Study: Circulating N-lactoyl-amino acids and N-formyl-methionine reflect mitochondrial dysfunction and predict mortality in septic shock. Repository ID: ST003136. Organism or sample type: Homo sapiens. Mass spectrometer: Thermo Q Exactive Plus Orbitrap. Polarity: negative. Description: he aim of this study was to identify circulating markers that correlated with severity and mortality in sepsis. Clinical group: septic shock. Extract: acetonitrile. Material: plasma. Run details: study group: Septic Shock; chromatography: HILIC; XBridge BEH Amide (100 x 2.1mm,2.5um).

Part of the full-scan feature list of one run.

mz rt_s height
271.052 359 2.1e6
353.054 359 2.0e6
435.057 359 1.7e6
104.035 359 1.2e6
517.061 359 9.3e5
213.049 360 1.2e6
131.046 361 1.6e6
140.962 362 1.7e6
237.049 362 9.4e5
215.067 363 1.5e6
140.997 363 1.1e6
140.960 366 1.6e6
146.046 366 1.1e6
142.996 367 1.0e6
141.017 368 9.8e8
182.013 368 1.1e6
127.997 368 1.0e6
99.007 369 1.6e7
122.022 369 2.0e6
305.009 370 1.6e6
141.017 371 1.0e9
223.020 371 1.8e8
345.015 371 1.6e7
263.012 371 1.4e7
427.018 371 1.0e7
574.993 371 8.3e6
410.987 371 6.3e6
492.990 371 5.9e6
591.025 371 1.8e6
697.997 371 1.8e6
668.977 371 1.8e6
844.963 371 1.3e6
82.003 371 1.3e6
779.999 371 1.2e6
614.986 371 1.2e6
762.960 371 1.1e6
305.023 373 2.4e8
387.026 373 1.6e8
469.029 373 8.7e7
551.032 373 4.7e7
633.035 373 2.4e7
715.038 373 1.2e7
656.996 373 8.0e6
509.021 373 6.2e6
738.999 373 5.6e6
797.041 373 4.4e6
821.002 373 3.5e6
903.005 373 2.6e6
288.008 373 2.5e6
615.995 373 1.8e6
985.008 373 1.5e6
750.980 373 1.3e6
709.978 373 1.3e6
926.966 373 1.3e6
961.047 373 1.1e6
635.040 373 1.1e6
696.989 373 1.0e6
70.340 373 1.0e6
879.044 374 1.9e6
627.975 374 1.0e6
141.012 375 6.7e6
181.009 376 2.2e7
141.012 376 6.5e6
141.073 376 2.5e6
328.984 376 2.3e6
239.077 377 2.4e7
246.981 377 3.3e6
222.062 377 2.0e6
179.056 378 3.9e7
154.062 378 1.9e7
145.062 378 3.0e6
107.045 378 2.1e6
161.045 378 1.7e6
119.017 378 1.3e6
215.033 378 1.3e6
83.025 378 1.1e6
195.051 378 9.3e5
335.035 379 3.6e7
156.023 379 3.2e7
417.038 379 7.7e6
157.021 379 4.4e6
499.041 379 3.1e6
581.044 379 1.0e6
313.053 381 1.1e8
291.083 381 7.0e6
343.995 381 6.7e6
136.033 381 5.9e6
315.042 381 3.9e6
133.014 381 3.9e6
375.027 381 3.0e6
649.094 381 2.0e6
627.112 381 2.0e6
671.077 381 1.3e6
693.058 381 9.3e5
112.937 384 1.0e6
96.960 391 3.2e7
315.042 391 5.1e6
296.038 391 4.5e6
343.995 391 1.5e6
118.942 393 4.0e6
200.945 393 1.4e6
178.963 393 1.4e6
96.960 394 1.4e8
194.927 394 6.9e7
196.923 394 6.0e6
216.909 394 4.3e6
112.937 394 2.2e6
97.960 394 1.1e6
174.937 395 5.5e6
252.915 395 1.3e6
315.042 396 4.4e6
129.019 396 1.5e6
173.009 396 1.1e6
389.051 400 1.8e7
313.065 400 8.9e6
605.157 400 2.3e6
583.174 401 5.3e6
291.084 402 1.7e9
621.120 402 1.7e7
145.038 402 1.2e7
72.772 402 4.7e6
247.093 402 4.0e6
273.073 402 3.0e6
123.043 402 2.2e6
913.211 402 2.1e6
88.040 402 1.8e6
951.158 402 1.7e6
145.540 402 1.4e6
187.072 402 1.4e6
203.104 402 1.1e6
143.082 402 9.9e5
159.114 402 9.4e5
329.030 403 2.6e8
164.011 403 2.1e8
659.068 403 1.1e7
329.532 403 8.2e6
494.049 403 6.8e6
166.008 403 4.3e6
333.023 403 4.2e6
351.012 403 3.9e6
164.510 403 1.6e6
721.067 403 1.2e6
165.009 403 1.2e6
89.025 408 1.7e6
173.009 410 1.8e6
191.020 411 8.5e7
111.009 411 4.7e6
101.061 411 1.0e6
96.960 414 1.4e6
449.152 414 1.1e6
343.995 423 1.1e7
96.970 423 2.4e6
239.017 424 4.1e6
315.042 427 2.0e6
155.002 428 1.3e6
101.061 434 9.6e5
96.970 436 2.6e6
133.014 436 1.2e6
96.970 450 2.6e6
96.970 470 2.8e6
78.959 474 9.4e5
173.104 484 4.4e6
136.033 485 1.0e6
155.002 486 1.3e6
131.083 488 2.6e6
145.098 490 1.3e7
172.958 499 2.4e6
141.017 505 2.7e6
155.002 505 1.3e6
155.002 517 1.3e6
96.970 520 2.6e6
291.084 546 4.8e6
141.017 546 2.3e6
343.995 548 2.7e7
155.002 550 1.3e6
96.970 551 2.3e6
342.000 551 1.7e6
141.017 566 2.3e6
89.025 569 1.5e6
155.002 583 1.4e6
155.002 600 1.3e6
172.958 602 3.1e6
141.017 606 2.6e6
96.970 606 2.0e6
155.002 608 1.3e6
155.002 613 1.3e6
96.970 624 1.9e6
141.017 631 2.6e6
89.025 631 1.4e6
155.002 632 1.4e6
141.017 637 2.6e6
141.017 644 2.6e6
89.025 661 1.4e6
172.958 666 3.8e6
96.970 666 2.0e6
155.002 666 1.3e6
155.002 673 1.3e6
89.025 682 1.5e6
155.002 687 1.3e6
89.025 695 1.5e6
155.002 697 1.3e6
89.025 717 1.5e6
155.002 717 1.3e6
96.970 730 1.7e6
141.017 753 2.0e6
155.002 757 1.3e6
172.958 763 4.0e6
141.017 786 2.0e6
155.002 793 1.4e6
89.025 819 1.4e6
255.233 854 1.4e6
283.264 856 1.2e6
155.002 857 2.2e6
166.984 857 1.2e6
141.017 858 2.1e6
116.929 861 2.0e6
194.906 864 2.6e6
141.017 864 2.4e6
232.925 864 1.1e6
232.979 865 1.2e6
94.981 876 2.0e6
94.981 883 2.4e6
196.994 883 1.4e6
315.042 883 9.4e5
291.083 888 3.7e6
172.958 891 9.3e6
141.017 891 1.8e6
154.947 891 1.2e6
173.957 891 9.5e5
94.981 922 3.4e6
